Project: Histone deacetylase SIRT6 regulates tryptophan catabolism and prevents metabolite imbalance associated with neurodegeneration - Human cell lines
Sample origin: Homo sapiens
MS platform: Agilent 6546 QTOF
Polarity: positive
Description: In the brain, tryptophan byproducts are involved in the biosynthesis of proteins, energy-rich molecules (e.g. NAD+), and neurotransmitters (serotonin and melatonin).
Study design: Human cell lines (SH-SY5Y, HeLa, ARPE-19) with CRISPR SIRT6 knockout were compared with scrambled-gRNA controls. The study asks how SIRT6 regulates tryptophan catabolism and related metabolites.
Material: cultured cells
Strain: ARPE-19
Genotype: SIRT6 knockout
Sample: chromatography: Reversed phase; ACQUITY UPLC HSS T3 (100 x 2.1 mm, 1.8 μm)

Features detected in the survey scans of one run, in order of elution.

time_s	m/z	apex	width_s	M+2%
1065	788.540	4.4e4	11	-
1065	835.526	2.9e4	13	-
1065	840.572	2.9e4	13	-
1065	718.536	2.0e4	20	-
1065	521.455	2.0e4	13	-
1066	124.087	1.4e5	19	-
1066	547.471	5.8e4	11	-
1066	182.961	5.0e4	9	-
1067	100.112	6.1e4	9	-
1067	280.091	3.6e4	5	-
1069	265.111	7.4e4	9	-
1069	258.110	4.1e4	5	-
1069	158.165	2.6e4	9	-
1070	131.118	2.5e4	8	-
1071	380.208	6.2e4	8	40
1071	432.213	3.8e4	11	-
1071	211.946	3.4e4	10	-
1071	938.447	3.0e4	9	-
1071	863.419	2.4e4	11	51
1073	801.904	1.2e5	13	-
1073	332.915	9.8e4	6	79
1073	176.953	5.6e4	13	-
1073	423.742	4.4e4	11	-
1073	144.990	4.4e4	15	-
1073	324.882	2.9e4	8	-
1073	322.887	2.6e4	8	-
1073	336.907	2.6e4	6	-
1073	257.939	2.2e4	6	-
1073	82.537	2.0e4	8	-
1073	444.255	1.9e4	11	-
1073	169.046	1.9e4	9	-
1074	124.964	1.5e5	10	-
1074	113.017	1.5e5	9	-
1074	93.503	1.5e5	11	-
1074	112.519	1.3e5	9	-
1074	291.889	1.3e5	6	84
1074	98.961	1.2e5	10	-
1074	101.964	9.9e4	9	-
1074	174.956	7.7e4	13	-
1074	71.990	7.5e4	9	-
1074	226.012	6.8e4	8	-
1074	126.959	6.5e4	9	-
1074	74.530	6.2e4	9	-
1074	138.980	6.0e4	10	-
1074	74.032	5.9e4	10	-
1074	53.018	5.3e4	8	-
1074	100.956	4.7e4	9	-
1074	114.016	4.4e4	10	-
1074	202.996	4.2e4	9	-
1074	93.005	4.1e4	10	-
1074	147.952	4.0e4	9	-
1074	126.967	3.8e4	9	-
1074	144.957	3.7e4	9	-
1074	295.881	3.4e4	6	-
1074	94.045	3.3e4	9	-
1074	228.007	2.9e4	8	-
1074	72.990	2.3e4	18	-
1074	843.879	2.2e4	9	-
1074	115.964	2.2e4	9	-
1074	97.953	2.0e4	10	-
1075	284.910	4.9e4	14	43
1075	952.462	2.8e4	14	-
1075	71.492	2.8e4	10	-
1075	288.892	2.6e4	6	-
1075	139.987	2.2e4	10	-
1075	70.494	2.2e4	9	-
1075	534.938	2.2e4	15	-
1075	99.512	2.1e4	11	-
1075	273.916	2.0e4	8	-
1078	110.008	1.3e5	16	-
1078	195.993	9.1e4	14	-
1078	154.966	5.0e4	15	-
1078	84.959	3.8e4	9	-
1078	544.282	3.3e4	13	-
1079	82.022	8.1e4	13	-
1079	102.034	7.4e4	14	-
1079	806.933	7.0e4	10	-
1079	109.521	5.0e4	10	-
1079	87.509	4.5e4	13	-
1079	792.917	4.0e4	10	-
1079	814.421	3.5e4	10	-
1079	68.495	2.8e4	11	-
1079	83.517	2.7e4	13	-
1079	110.509	2.3e4	13	-
1079	130.521	2.0e4	14	-
1080	171.959	4.0e4	13	-
1081	140.068	7.9e4	14	-
1081	947.451	4.4e4	20	-
1081	938.463	3.1e4	20	-
1081	367.142	2.2e4	29	-
1083	773.944	5.7e4	33	-
1083	184.073	5.7e4	31	-
1083	924.501	2.6e4	25	-
1083	722.413	2.5e4	20	-
1084	787.959	1.2e5	31	-
1085	366.139	1.1e5	31	-
1085	980.995	6.7e4	19	-
1085	890.654	3.7e4	30	-
1085	745.249	2.0e4	23	-
1086	654.332	3.1e4	26	-
1088	140.951	5.2e4	21	-
1088	348.069	4.1e4	103	-
1088	152.477	3.2e4	18	-
1088	930.481	2.8e4	28	-
1089	149.988	9.3e4	21	-
1089	879.455	1.9e4	26	-
1090	919.491	7.5e4	31	-
1090	96.011	3.4e4	20	-
1090	454.154	2.4e4	34	-
1090	946.451	2.2e4	56	-
1090	181.977	1.9e4	23	-
1091	292.102	4.8e4	38	-
1091	704.356	2.5e4	31	-
1091	918.685	2.1e4	34	-
1093	933.506	3.3e4	34	-
1094	885.743	2.0e4	30	-
1095	613.329	2.8e4	31	-
1095	704.690	2.5e4	30	-
1096	884.739	2.8e4	30	-
1100	926.746	2.4e4	25	-
1104	172.956	7.1e4	6	-
1104	174.954	3.4e4	6	-
1104	925.741	2.6e4	30	-
1105	763.345	3.2e4	31	-
1105	758.347	2.6e4	28	-
1109	282.910	8.1e4	20	-
1109	241.883	4.3e4	10	-
1109	758.683	2.7e4	30	-
1109	165.983	2.3e4	23	-
1109	758.013	2.0e4	33	-
1115	869.749	2.2e4	28	-
1119	870.035	2.1e4	31	-
1123	869.891	2.0e4	31	-
1125	97.529	2.0e4	53	-
1138	199.029	4.2e4	91	-
1144	130.008	8.4e4	110	-
1150	174.953	4.0e4	101	-
1151	139.963	6.2e4	68	-
1154	172.956	1.1e5	107	-
1154	200.994	4.1e4	69	-
1154	98.512	3.1e4	65	-
1154	328.914	1.9e4	50	-
1155	142.961	4.1e4	74	-
1156	110.521	6.2e4	65	-
1158	153.982	4.5e4	79	-
1159	287.888	7.1e4	49	-
1159	112.956	5.2e4	83	-
1159	113.963	4.1e4	66	-
1159	109.022	3.7e4	65	-
1159	127.457	2.3e4	63	-
1160	140.961	3.8e4	91	-
1160	304.891	2.4e4	68	-
1161	181.988	4.6e4	94	-
1163	81.937	7.4e4	70	-
1164	97.968	7.4e4	71	-
1165	180.989	9.4e4	71	-
1165	336.934	1.9e4	124	-
1166	350.932	3.3e4	132	-
1168	348.946	7.2e4	84	-
1168	147.970	4.4e4	60	-
1168	131.929	2.8e4	100	-
1172	357.447	2.7e4	96	-
1172	349.447	2.1e4	76	-
1174	328.433	2.5e4	86	-
1174	72.937	2.5e4	74	-
1178	351.435	4.5e4	100	-
1183	371.949	2.4e4	80	-
